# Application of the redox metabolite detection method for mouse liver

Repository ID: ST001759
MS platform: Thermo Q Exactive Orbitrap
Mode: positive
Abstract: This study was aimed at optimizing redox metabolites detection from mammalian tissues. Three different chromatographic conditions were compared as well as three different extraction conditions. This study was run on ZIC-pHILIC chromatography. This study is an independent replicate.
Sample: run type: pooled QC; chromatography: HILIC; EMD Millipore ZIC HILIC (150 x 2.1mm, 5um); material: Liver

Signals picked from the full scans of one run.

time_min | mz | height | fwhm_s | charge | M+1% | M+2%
0.14 | 74.096 | 8.1e7 | 8 | - | - | -
0.24 | 74.096 | 6.6e7 | 11 | - | - | -
0.29 | 74.096 | 6.4e7 | 11 | - | - | -
0.44 | 74.096 | 5.2e7 | 5 | 1 | 0 | -
0.49 | 74.096 | 5.2e7 | 29 | 1 | 0 | -
0.64 | 130.159 | 2.7e6 | 21 | - | - | -
0.97 | 130.159 | 3.8e6 | 27 | - | - | -
1.09 | 102.128 | 1.1e6 | 38 | - | - | -
1.17 | 74.096 | 3.1e7 | 30 | - | - | -
1.22 | 130.159 | 3.6e6 | 26 | - | - | -
1.45 | 74.096 | 2.5e7 | 17 | - | - | -
1.62 | 74.097 | 2.0e7 | 11 | - | - | -
1.67 | 237.196 | 2.8e5 | 108 | 1 | 17 | -
1.75 | 627.534 | 2.0e6 | 7 | 1 | 37 | 12
1.75 | 836.542 | 1.5e6 | 7 | 1 | 48 | -
1.75 | 385.273 | 1.1e6 | 7 | 1 | 29 | -
1.75 | 808.512 | 7.3e5 | 7 | 1 | 51 | -
1.75 | 887.563 | 7.2e5 | 7 | 1 | 57 | 28
1.75 | 577.518 | 7.2e5 | 6 | 1 | 36 | -
1.75 | 339.289 | 7.1e5 | 7 | 1 | 22 | -
1.75 | 884.542 | 5.9e5 | 6 | 1 | 72 | -
1.75 | 337.273 | 4.8e5 | 7 | - | - | -
1.75 | 784.511 | 4.7e5 | 9 | 1 | 61 | -
1.75 | 575.503 | 4.6e5 | 7 | 1 | 38 | -
1.75 | 89.616 | 4.5e5 | 15 | - | - | -
1.75 | 84.283 | 4.1e5 | 16 | - | - | -
1.75 | 86.949 | 3.0e5 | 16 | - | - | -
1.77 | 904.590 | 1.9e6 | 7 | 1 | 51 | 23
1.77 | 812.543 | 1.2e6 | 7 | 1 | 53 | 22
1.77 | 599.503 | 6.7e5 | 9 | 1 | 33 | -
1.77 | 876.558 | 5.4e5 | 7 | 1 | 53 | -
1.77 | 610.539 | 4.2e5 | 10 | 1 | 62 | -
1.77 | 658.539 | 4.0e5 | 10 | 1 | 59 | -
1.77 | 930.424 | 3.7e5 | 7 | 1 | 65 | -
1.77 | 634.539 | 3.5e5 | 9 | 1 | 47 | -
1.77 | 902.574 | 3.2e5 | 7 | 1 | 50 | -
1.77 | 636.555 | 3.0e5 | 9 | 1 | 36 | -
1.77 | 859.531 | 2.8e5 | 7 | - | - | -
1.80 | 764.521 | 6.1e6 | 13 | 1 | 48 | -
1.80 | 790.536 | 1.4e6 | 12 | 1 | 50 | -
1.80 | 792.550 | 1.2e6 | 16 | 1 | 47 | -
1.80 | 84.395 | 8.8e5 | 6 | - | - | -
1.80 | 762.506 | 6.6e5 | 10 | 1 | 48 | -
1.80 | 738.506 | 6.4e5 | 10 | 1 | 42 | -
1.80 | 531.407 | 5.2e5 | 10 | 1 | 34 | -
1.82 | 830.568 | 2.9e6 | 15 | 1 | 58 | -
1.82 | 768.552 | 2.5e6 | 16 | 1 | 45 | 29
1.82 | 740.522 | 2.5e6 | 15 | 1 | 44 | 28
1.82 | 766.535 | 2.4e6 | 15 | 1 | 49 | -
1.82 | 716.521 | 8.7e5 | 22 | 1 | 39 | -
1.82 | 854.567 | 7.1e5 | 13 | 1 | 69 | -
1.82 | 778.536 | 7.0e5 | 16 | 1 | 55 | -
1.82 | 87.398 | 4.3e5 | 22 | - | - | -
1.82 | 536.165 | 3.7e5 | 18 | 1 | 48 | 36
1.82 | 610.183 | 3.4e5 | 10 | - | - | -
1.82 | 87.398 | 3.2e5 | 7 | - | - | -
1.82 | 611.184 | 2.8e5 | 9 | 1 | 48 | -
1.85 | 806.568 | 7.4e7 | 16 | 1 | 49 | 28
1.85 | 782.568 | 6.5e7 | 16 | 1 | 48 | -
1.85 | 784.582 | 2.7e7 | 18 | 1 | 43 | -
1.85 | 810.599 | 1.5e7 | 22 | 1 | 47 | 23
1.85 | 756.552 | 1.2e7 | 16 | 1 | 47 | -
1.85 | 780.552 | 9.7e6 | 15 | 1 | 48 | -
1.85 | 834.599 | 9.2e6 | 16 | 1 | 48 | 20
1.85 | 832.584 | 8.7e6 | 15 | 1 | 55 | -
1.85 | 804.552 | 4.2e6 | 15 | 1 | 51 | -
1.85 | 89.618 | 2.4e6 | 15 | - | - | -
1.85 | 89.617 | 2.2e6 | 15 | - | - | -
1.85 | 86.952 | 2.1e6 | 16 | - | - | -
1.85 | 86.950 | 1.8e6 | 15 | - | - | -
1.85 | 84.395 | 1.3e6 | 15 | - | - | -
1.85 | 184.073 | 1.2e6 | 25 | - | - | -
1.85 | 89.730 | 1.1e6 | 16 | - | - | -
1.85 | 89.728 | 1.0e6 | 15 | - | - | -
1.85 | 87.063 | 9.4e5 | 16 | - | - | -
1.85 | 87.062 | 8.3e5 | 15 | - | - | -
1.85 | 731.540 | 6.1e5 | 15 | - | - | -
1.85 | 794.565 | 5.0e5 | 15 | - | - | -
1.85 | 820.583 | 4.8e5 | 18 | 1 | 67 | -
1.85 | 90.066 | 4.1e5 | 10 | - | - | -
1.85 | 747.572 | 3.4e5 | 16 | - | - | -
1.85 | 90.065 | 3.1e5 | 21 | - | - | -
1.85 | 87.287 | 2.8e5 | 21 | - | - | -
1.85 | 87.173 | 2.8e5 | 16 | - | - | -
1.85 | 89.840 | 2.8e5 | 13 | - | - | -
1.87 | 758.568 | 1.1e8 | 19 | 1 | 45 | -
1.87 | 786.599 | 1.8e7 | 22 | 1 | 50 | 16
1.87 | 84.396 | 1.6e6 | 13 | - | - | -
1.87 | 84.509 | 9.0e5 | 24 | - | - | -
1.87 | 754.537 | 8.4e5 | 15 | 1 | 51 | -
1.87 | 763.592 | 7.2e5 | 24 | - | - | -
1.87 | 796.583 | 6.7e5 | 19 | 1 | 54 | -
1.87 | 87.176 | 6.1e5 | 21 | - | - | -
1.87 | 89.842 | 4.0e5 | 18 | - | - | -
1.87 | 828.552 | 3.9e5 | 18 | 1 | 60 | -
1.87 | 84.507 | 3.8e5 | 19 | - | - | -
1.87 | 84.061 | 3.5e5 | 16 | - | - | -
1.87 | 84.059 | 2.9e5 | 15 | - | - | -
1.87 | 84.619 | 2.9e5 | 13 | - | - | -
1.90 | 732.553 | 6.5e6 | 19 | 1 | 45 | -
